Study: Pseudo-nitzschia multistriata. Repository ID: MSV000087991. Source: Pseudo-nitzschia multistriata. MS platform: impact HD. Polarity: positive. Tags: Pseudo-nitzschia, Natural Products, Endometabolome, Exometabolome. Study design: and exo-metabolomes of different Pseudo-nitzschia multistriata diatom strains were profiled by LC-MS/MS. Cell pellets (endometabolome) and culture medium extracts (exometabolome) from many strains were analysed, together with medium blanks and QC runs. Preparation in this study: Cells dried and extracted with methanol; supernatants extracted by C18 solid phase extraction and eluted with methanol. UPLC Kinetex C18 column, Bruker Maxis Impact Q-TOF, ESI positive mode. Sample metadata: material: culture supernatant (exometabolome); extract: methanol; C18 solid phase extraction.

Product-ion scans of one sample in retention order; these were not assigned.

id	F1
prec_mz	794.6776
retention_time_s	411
|Peak m/z|int|
|---:|---:|
|71.036|10|
|85.057|15|
|89.015|23|
|130.123|19|
|132.103|30|
|133.050|27|
|177.083|20|
|227.177|999|
|228.181|126|
|229.185|18|
|255.212|400|
|256.215|77|
|283.246|521|
|284.249|95|
|285.256|15|
|313.295|12|
|359.269|11|
|483.270|32|
|607.400|13|
|794.675|158|

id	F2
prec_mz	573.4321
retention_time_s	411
|Peak m/z|int|
|---:|---:|
|97.021|17|
|109.059|17|
|123.005|15|
|123.043|12|
|124.982|13|
|160.944|23|
|162.960|41|
|169.056|14|
|178.956|58|
|180.972|147|
|190.996|13|
|195.072|13|
|232.039|13|
|233.044|17|
|251.107|17|
|281.125|14|
|363.164|13|
|381.323|52|
|387.247|29|
|411.244|13|
|413.265|29|
|415.264|118|
|429.283|22|
|431.274|404|
|432.276|101|
|433.277|33|
|454.291|24|
|455.283|17|
|456.291|21|
|495.274|71|
|496.277|18|
|511.228|20|
|513.235|48|
|571.295|16|
|571.416|184|
|573.432|999|

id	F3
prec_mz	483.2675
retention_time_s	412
|Peak m/z|int|
|---:|---:|
|124.049|8|
|142.905|176|
|144.900|7|
|160.917|14|
|403.305|34|
|439.240|6|
|481.251|7|
|483.268|999|

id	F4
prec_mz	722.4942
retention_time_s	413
|Peak m/z|int|
|---:|---:|
|89.014|11|
|133.052|11|
|363.165|11|
|383.131|22|
|431.280|10|
|439.196|191|
|440.199|52|
|483.267|20|
|495.261|857|
|496.265|289|
|497.266|46|
|529.407|13|
|551.326|999|
|552.329|366|
|553.332|60|
|607.392|810|
|608.394|326|
|609.394|79|
|610.401|20|
|643.476|25|
|644.482|12|
|663.456|485|
|664.458|204|
|665.462|65|
|666.470|17|
|685.438|238|
|686.439|56|
|719.402|274|
|719.507|11|
|720.405|155|

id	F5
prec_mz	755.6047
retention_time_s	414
|Peak m/z|int|
|---:|---:|
|284.252|6|
|661.486|9|
|675.502|13|
|676.509|5|
|677.481|20|
|678.482|6|
|755.605|999|

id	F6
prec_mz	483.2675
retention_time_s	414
|Peak m/z|int|
|---:|---:|
|97.020|5|
|124.050|6|
|142.904|131|
|144.902|8|
|160.918|15|
|403.308|31|
|439.237|5|
|481.259|21|
|483.268|999|

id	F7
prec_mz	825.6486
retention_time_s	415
|Peak m/z|int|
|---:|---:|
|133.050|12|
|166.066|10|
|177.084|5|
|309.264|22|
|310.267|20|
|313.298|6|
|483.268|7|
|727.556|8|
|744.587|14|
|745.589|7|
|749.543|257|
|750.546|63|
|823.447|10|
|825.647|999|

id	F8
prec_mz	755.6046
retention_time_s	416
|Peak m/z|int|
|---:|---:|
|675.504|5|
|677.484|7|
|755.605|999|

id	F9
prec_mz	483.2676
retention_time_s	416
|Peak m/z|int|
|---:|---:|
|89.016|5|
|123.044|9|
|124.049|19|
|142.905|166|
|144.902|9|
|151.062|5|
|160.918|12|
|403.308|35|
|404.312|6|
|481.249|18|
|483.267|999|

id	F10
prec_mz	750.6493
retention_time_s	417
|Peak m/z|int|
|---:|---:|
|85.056|15|
|88.067|39|
|89.015|35|
|95.044|13|
|97.059|10|
|117.054|11|
|133.051|43|
|169.168|13|
|177.084|30|
|213.195|11|
|221.114|12|
|227.178|999|
|228.181|173|
|229.184|12|
|255.211|727|
|256.215|145|
|257.218|17|
|271.205|10|
|283.245|812|
|284.250|158|
|285.252|18|
|425.351|16|
|551.331|11|
|675.501|20|
|750.648|164|

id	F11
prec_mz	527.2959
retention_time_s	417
|Peak m/z|int|
|---:|---:|
|142.904|85|
|160.918|11|
|381.323|7|
|447.335|25|
|448.336|6|
|483.265|16|
|484.271|11|
|525.282|7|
|527.295|999|

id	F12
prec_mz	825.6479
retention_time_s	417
|Peak m/z|int|
|---:|---:|
|89.017|22|
|133.051|31|
|155.078|12|
|155.146|13|
|165.081|10|
|166.067|57|
|177.083|59|
|219.097|11|
|221.116|12|
|237.085|15|
|279.102|10|
|309.267|11|
|310.264|14|
|313.296|15|
|323.134|13|
|327.123|11|
|425.355|27|
|426.361|12|
|459.289|14|
|483.268|26|
|527.297|49|
|662.476|11|
|683.533|11|
|727.564|20|
|744.589|60|
|745.590|31|
|746.601|13|
|747.520|12|
|749.544|999|
|750.547|222|
|751.550|21|
|822.473|16|
|822.604|13|
|823.450|53|
|823.620|13|
|825.647|625|

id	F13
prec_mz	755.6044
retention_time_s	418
|Peak m/z|int|
|---:|---:|
|675.505|11|
|677.481|15|
|755.605|999|

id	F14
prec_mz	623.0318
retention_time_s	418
|Peak m/z|int|
|---:|---:|
|122.059|42|
|269.917|44|
|289.926|56|
|290.909|47|
|331.938|72|
|351.948|70|
|373.955|42|
|393.960|184|
|413.969|117|
|415.964|119|
|425.350|131|
|455.979|147|
|457.974|67|
|475.988|201|
|477.984|338|
|478.980|43|
|540.003|871|
|541.004|114|
|543.423|56|
|545.400|123|
|558.013|318|
|623.032|999|

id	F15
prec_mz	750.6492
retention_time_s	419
|Peak m/z|int|
|---:|---:|
|85.056|30|
|86.052|37|
|88.068|89|
|89.016|22|
|109.059|25|
|122.061|17|
|123.044|17|
|133.050|24|
|137.062|18|
|139.077|22|
|199.145|30|
|200.148|28|
|227.178|999|
|228.182|171|
|241.236|17|
|255.211|357|
|256.221|68|
|271.207|32|
|283.245|414|
|284.251|44|
|425.360|63|
|426.356|24|
|483.268|29|
|495.259|17|
|551.325|39|
|552.318|19|
|573.429|16|
|607.390|56|
|663.451|19|
|671.556|17|
|672.545|20|
|675.504|93|
|747.536|40|
|748.429|17|
|748.532|20|
|750.644|80|

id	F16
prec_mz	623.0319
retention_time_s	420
|Peak m/z|int|
|---:|---:|
|122.059|42|
|289.927|63|
|331.939|78|
|351.948|49|
|353.944|36|
|393.960|152|
|413.968|120|
|415.964|108|
|425.352|146|
|455.980|139|
|457.976|44|
|475.987|161|
|477.984|335|
|540.003|743|
|541.006|96|
|543.423|40|
|545.400|94|
|558.015|287|
|623.033|999|

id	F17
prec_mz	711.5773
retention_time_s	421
|Peak m/z|int|
|---:|---:|
|631.474|7|
|633.455|11|
|711.577|999|

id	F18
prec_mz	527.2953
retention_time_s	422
|Peak m/z|int|
|---:|---:|
|89.016|13|
|124.048|5|
|133.050|15|
|142.904|100|
|160.917|10|
|195.097|17|
|407.340|6|
|447.334|25|
|525.286|7|
|527.296|999|

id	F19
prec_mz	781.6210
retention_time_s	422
|Peak m/z|int|
|---:|---:|
|89.016|6|
|116.105|8|
|118.084|13|
|122.059|92|
|123.063|6|
|124.049|20|
|133.049|13|
|177.085|7|
|309.264|10|
|310.268|17|
|425.352|11|
|495.262|13|
|527.298|8|
|551.331|13|
|607.391|12|
|663.460|8|
|700.561|6|
|705.515|205|
|706.518|44|
|779.421|10|
|781.622|999|

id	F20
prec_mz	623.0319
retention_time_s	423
|Peak m/z|int|
|---:|---:|
|122.059|53|
|289.927|52|
|290.909|45|
|329.943|38|
|331.940|98|
|351.947|66|
|353.943|55|
|393.960|209|
|395.955|37|
|413.969|99|
|415.963|116|
|425.352|177|
|455.983|171|
|457.975|43|
|469.381|54|
|475.987|186|
|477.985|350|
|478.984|40|
|540.004|863|
|541.007|103|
|543.425|37|
|545.402|90|
|558.014|281|
|623.033|999|

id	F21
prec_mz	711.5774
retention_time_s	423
|Peak m/z|int|
|---:|---:|
|633.453|5|
|711.578|999|

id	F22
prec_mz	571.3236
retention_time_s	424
|Peak m/z|int|
|---:|---:|
|142.903|35|
|425.349|10|
|451.370|34|
|452.376|10|
|491.366|15|
|527.295|7|
|569.306|7|
|571.324|999|

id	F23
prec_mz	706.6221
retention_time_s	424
|Peak m/z|int|
|---:|---:|
|89.016|36|
|124.048|11|
|133.050|25|
|177.083|15|
|227.178|999|
|228.182|141|
|229.184|12|
|255.212|475|
|256.215|61|
|283.246|584|
|284.250|112|
|285.253|12|
|425.349|28|
|469.380|55|
|470.389|19|
|513.409|38|
|514.413|13|
|607.394|13|
|631.474|16|
|706.615|46|

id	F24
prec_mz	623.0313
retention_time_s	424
|Peak m/z|int|
|---:|---:|
|122.058|51|
|289.923|38|
|311.934|38|
|331.941|99|
|351.947|66|
|353.943|37|
|373.955|40|
|393.960|198|
|413.969|91|
|415.963|108|
|425.349|88|
|455.980|157|
|457.978|56|
|469.380|94|
|475.986|178|
|477.983|325|
|478.976|42|
|540.003|964|
|541.007|100|
|545.402|90|
|558.014|303|
|559.014|38|
|623.032|999|

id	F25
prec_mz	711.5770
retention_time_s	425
|Peak m/z|int|
|---:|---:|
|309.263|8|
|469.381|13|
|513.409|19|
|631.472|6|
|633.453|17|
|711.577|999|

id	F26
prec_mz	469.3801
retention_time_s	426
|Peak m/z|int|
|---:|---:|
|101.017|6|
|110.032|5|
|121.062|6|
|123.043|6|
|123.082|6|
|124.049|9|
|139.043|6|
|165.060|5|
|173.045|5|
|181.062|9|
|230.227|6|
|267.101|7|
|270.221|16|
|437.224|5|
|467.364|501|
|469.381|999|

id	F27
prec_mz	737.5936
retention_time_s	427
|Peak m/z|int|
|---:|---:|
|310.265|5|
|513.407|10|
|661.486|52|
|662.491|9|
|737.594|999|

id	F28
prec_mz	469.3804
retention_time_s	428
|Peak m/z|int|
|---:|---:|
|123.004|8|
|123.044|9|
|124.047|12|
|270.226|8|
|467.255|7|
|467.365|548|
|469.380|999|

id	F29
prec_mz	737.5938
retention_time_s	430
|Peak m/z|int|
|---:|---:|
|309.264|6|
|310.268|6|
|469.380|9|
|470.383|6|
|513.411|32|
|514.413|13|
|551.324|5|
|557.437|35|
|558.440|11|
|661.488|97|
|662.491|19|
|735.395|7|
|737.594|999|

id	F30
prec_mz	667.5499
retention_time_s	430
|Peak m/z|int|
|---:|---:|
|122.059|5|
|469.380|23|
|513.409|11|
|667.550|999|
